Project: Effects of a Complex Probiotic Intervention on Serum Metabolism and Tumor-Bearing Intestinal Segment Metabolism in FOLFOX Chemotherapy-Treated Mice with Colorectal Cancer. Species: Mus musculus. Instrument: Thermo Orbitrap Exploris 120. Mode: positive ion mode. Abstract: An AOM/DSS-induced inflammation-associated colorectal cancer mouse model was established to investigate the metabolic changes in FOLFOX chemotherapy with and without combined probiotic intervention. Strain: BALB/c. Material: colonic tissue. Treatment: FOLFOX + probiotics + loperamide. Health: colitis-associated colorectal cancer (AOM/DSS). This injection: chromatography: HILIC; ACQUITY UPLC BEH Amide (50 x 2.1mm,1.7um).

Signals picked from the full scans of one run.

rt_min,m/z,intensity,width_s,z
3.12,248.148,2.2e8,3,1
3.14,85.132,1.6e8,3,1
3.14,160.200,5.3e7,3,1
3.14,84.126,1.9e7,2,1
3.14,151.144,1.5e7,3,1
3.14,159.194,6.9e6,3,-
3.14,114.031,3.4e6,3,-
3.15,169.257,7.6e7,3,1
3.15,168.251,1.9e7,3,-
3.15,123.088,7.0e6,3,1
3.15,190.107,3.8e6,3,1
3.18,85.132,1.8e8,3,1
3.19,166.086,6.0e6,3,1
3.19,217.118,4.2e6,3,1
3.20,148.042,8.2e6,6,1
3.20,160.097,6.5e6,6,1
3.20,90.055,5.8e6,3,-
3.21,245.106,7.7e6,3,1
3.21,198.076,4.8e6,3,-
3.22,176.128,6.1e7,3,1
3.22,174.087,8.2e6,8,1
3.22,143.081,5.7e6,3,1
3.22,188.175,3.9e6,10,1
3.22,146.165,3.2e6,10,-
3.22,173.103,3.1e6,7,1
3.23,187.107,5.2e7,3,1
3.23,230.186,1.9e7,5,1
3.23,126.102,1.2e7,6,1
3.23,158.165,8.6e6,9,1
3.23,147.076,3.4e6,4,1
3.25,162.112,1.4e7,3,1
3.27,90.055,9.3e6,3,-
3.28,417.245,2.9e7,3,1
3.28,110.027,2.6e7,3,-
3.28,132.066,1.2e7,3,-
3.28,192.123,5.0e6,3,1
3.28,288.203,3.8e6,3,1
3.29,90.055,7.0e7,2,1
3.29,175.119,8.0e6,3,1
3.30,265.111,1.6e7,6,1
3.31,134.019,7.7e6,3,-
3.33,128.953,4.4e7,3,1
3.33,250.949,1.2e7,5,1
3.33,316.921,9.9e6,7,-
3.33,298.025,4.0e6,3,-
3.33,210.956,3.1e6,5,-
3.34,154.058,1.5e8,3,1
3.34,268.998,1.5e8,4,1
3.34,104.992,1.5e8,5,1
3.34,186.995,1.1e8,4,1
3.34,176.040,9.3e7,3,1
3.34,351.001,3.8e7,3,1
3.34,136.048,3.4e7,3,1
3.34,292.959,3.2e7,4,1
3.34,433.004,2.6e7,3,1
3.34,226.988,2.5e7,5,1
3.34,374.962,1.9e7,4,1
3.34,307.110,1.7e7,3,-
3.34,258.043,1.5e7,3,-
3.34,456.965,1.1e7,3,1
3.34,332.952,9.5e6,5,1
3.34,340.046,9.3e6,3,-
3.34,515.007,9.2e6,3,1
3.34,398.924,8.4e6,5,1
3.34,538.968,7.7e6,3,1
3.34,329.092,6.6e6,3,-
3.34,216.033,5.5e6,3,1
3.34,364.008,5.4e6,3,-
3.34,480.927,4.8e6,4,-
3.34,170.032,4.8e6,3,-
3.34,282.005,4.3e6,3,-
3.34,321.997,4.1e6,3,-
3.34,414.955,4.0e6,3,1
3.34,620.972,4.0e6,3,1
3.34,422.049,3.9e6,3,-
3.34,298.036,3.8e6,3,-
3.34,496.958,3.4e6,3,1
3.34,597.010,3.3e6,3,-
3.34,446.011,3.2e6,3,-
3.35,132.076,2.8e8,5,1
3.35,263.146,7.9e7,3,1
3.35,285.128,2.4e7,3,-
3.35,164.029,4.2e6,4,-
3.37,234.918,1.4e7,9,1
3.37,168.946,6.4e6,9,-
3.37,356.913,3.9e6,8,-
3.37,422.885,3.4e6,8,1
3.38,274.910,1.5e7,7,1
3.38,340.882,6.8e6,6,1
3.39,184.094,2.1e7,3,1
3.40,162.112,1.7e9,4,1
3.40,103.039,4.8e6,4,-
3.40,163.110,4.7e6,4,-
3.45,146.092,1.4e7,5,1
3.45,192.123,7.8e6,7,1
3.46,176.128,9.3e6,3,1
3.46,187.108,3.4e6,3,1
3.47,188.176,3.3e6,35,-
3.48,117.066,3.7e7,3,1
3.48,120.102,1.8e7,11,1
3.48,121.079,6.1e6,3,-
3.49,122.076,1.1e7,4,-
3.49,244.129,5.7e6,3,1
3.50,90.055,8.8e6,3,1
3.50,158.165,8.2e6,11,1
3.53,230.113,3.4e6,3,1
3.54,148.042,2.9e7,3,1
3.54,160.108,3.4e6,3,-
3.55,147.076,1.9e8,3,1
3.55,130.050,4.9e7,3,1
3.55,191.040,1.5e7,3,1
3.55,229.154,1.3e7,3,1
3.55,241.095,8.3e6,3,1
3.55,263.076,5.9e6,3,1
3.55,169.058,5.0e6,3,-
3.55,217.129,4.9e6,3,1
3.55,359.091,4.5e6,3,1
3.56,104.070,5.4e7,3,1
3.56,87.044,1.2e7,3,1
3.56,86.060,9.5e6,3,1
3.56,175.119,7.8e6,10,1
3.57,110.108,4.1e7,3,1
3.57,267.134,9.3e6,3,1
3.57,93.082,6.1e6,3,1
3.57,92.098,4.9e6,3,-
3.57,106.050,3.1e6,4,-
3.58,189.123,1.9e7,3,1
3.58,112.087,1.1e7,2,1
3.59,241.154,1.6e7,4,1
3.59,182.081,4.7e6,3,-
3.59,304.198,3.3e6,3,1
3.61,146.117,4.4e8,3,1
3.61,168.077,6.9e6,5,1
3.63,190.107,5.7e6,3,1
3.64,277.150,3.2e6,5,1
3.66,434.189,1.4e7,4,1
3.67,118.086,5.2e7,3,-
3.67,101.060,1.2e7,3,1
3.67,100.076,4.7e6,3,-
3.68,160.133,7.6e8,3,1
3.68,280.092,2.0e8,4,1
3.68,296.066,5.1e7,5,1
3.68,104.107,1.4e7,3,1
3.68,221.018,5.4e6,4,-
3.68,622.172,3.3e6,3,-
3.69,258.109,2.6e9,3,1
3.69,537.194,2.4e8,3,1
3.69,515.212,1.3e8,3,1
3.69,794.297,3.9e7,3,1
3.69,553.168,2.8e7,3,1
3.69,284.106,1.1e7,3,1
3.69,184.073,9.7e6,4,-
3.69,523.199,8.9e6,3,1
3.69,537.696,7.7e6,3,-
3.69,125.001,3.8e6,3,-
3.70,362.083,2.3e7,3,1
3.70,262.103,4.1e6,3,2
3.70,483.187,3.2e6,3,-
3.72,248.113,1.0e7,3,1
3.72,248.066,1.0e7,3,1
3.72,523.178,7.0e6,3,-
3.72,505.169,6.1e6,3,-
3.72,361.087,5.9e6,4,-
3.72,176.092,5.8e6,3,-
3.72,336.087,5.1e6,5,1
3.72,274.187,3.6e6,5,1
3.73,226.084,1.3e8,4,1
3.73,264.040,3.3e6,4,-
3.74,453.101,3.6e6,2,-
3.74,431.119,3.1e6,2,-
3.75,148.060,1.4e8,3,1
3.75,154.074,7.1e7,3,-
3.75,130.050,1.7e7,4,1
3.75,290.182,1.7e7,4,1
3.75,216.063,1.4e7,3,1
3.75,238.045,1.4e7,3,1
3.75,304.161,1.2e7,3,1
3.75,84.044,7.3e6,3,-
3.75,176.103,6.4e6,7,-
3.75,136.064,6.0e6,3,-
3.75,260.027,5.7e6,4,1
3.75,102.055,3.9e6,3,-
3.75,240.087,3.7e6,3,-
3.75,89.055,3.1e6,3,-
3.75,153.071,3.1e6,3,-
3.76,192.024,4.5e6,5,1
3.76,578.305,3.9e6,3,1
3.78,132.077,6.1e6,20,1
3.78,175.071,5.1e6,3,1
3.78,112.087,4.4e6,12,1
3.79,262.128,2.9e7,3,1
3.79,317.193,2.1e7,3,1
3.79,175.119,9.8e6,16,1
3.80,276.192,7.4e6,3,1
3.82,405.209,1.2e7,3,1
3.84,283.165,1.1e7,3,1
3.86,242.079,3.8e7,3,1
3.86,276.167,4.1e6,5,1
3.86,264.061,3.5e6,3,-
3.87,287.171,8.9e6,3,1
3.87,361.183,3.4e6,3,1
3.89,272.172,7.5e6,6,1
3.91,245.113,1.5e7,3,1
3.92,260.171,6.8e7,4,1
3.92,261.144,2.8e7,3,1
3.92,276.119,4.2e6,3,1
3.93,285.119,3.2e6,6,1
3.94,213.123,5.0e7,5,1
3.94,306.075,4.0e6,6,1
3.96,246.156,1.6e7,4,1
3.98,156.077,1.2e7,15,-
3.99,229.118,5.1e6,4,1
4.03,308.091,6.0e6,23,1
4.06,310.176,1.2e7,4,1
4.13,218.150,3.7e6,5,1
4.17,322.070,9.3e6,4,1
4.17,158.165,5.2e6,23,-
4.19,156.077,1.7e7,27,1
4.19,232.140,5.5e6,8,1
4.24,304.162,8.5e6,7,1
4.27,272.172,1.3e7,6,1
4.27,175.119,1.1e7,27,-
4.27,277.103,7.4e6,3,1
4.33,431.236,1.1e7,4,1
4.34,225.123,8.0e6,6,1
4.35,291.130,4.8e6,3,1
4.42,283.019,4.9e6,6,1
4.47,142.026,5.5e6,3,-
4.48,233.149,1.1e7,3,1
4.52,142.026,9.2e6,5,1
4.55,272.089,1.1e7,7,1
4.57,613.159,9.6e6,5,1
4.61,619.005,3.7e6,2,3
4.63,367.139,1.2e7,5,1
4.64,184.073,6.6e8,7,1
4.64,262.050,3.8e7,9,1
4.64,203.150,2.6e7,20,1
4.64,206.055,6.0e6,8,1
4.74,242.642,1.2e7,3,2
4.80,328.695,3.8e6,3,2
4.84,147.113,9.7e6,3,1
4.85,175.118,1.3e8,17,1
4.85,158.092,3.3e6,15,1
4.91,189.160,5.6e6,8,1
4.91,260.197,5.4e6,4,1
4.97,156.077,1.1e7,35,1
5.02,246.181,2.2e7,4,1
5.04,357.249,3.2e6,5,1
5.11,188.176,3.2e6,33,1
5.20,83.060,3.9e6,27,-
5.26,158.165,3.3e6,40,1
5.84,74.096,5.7e6,8,-
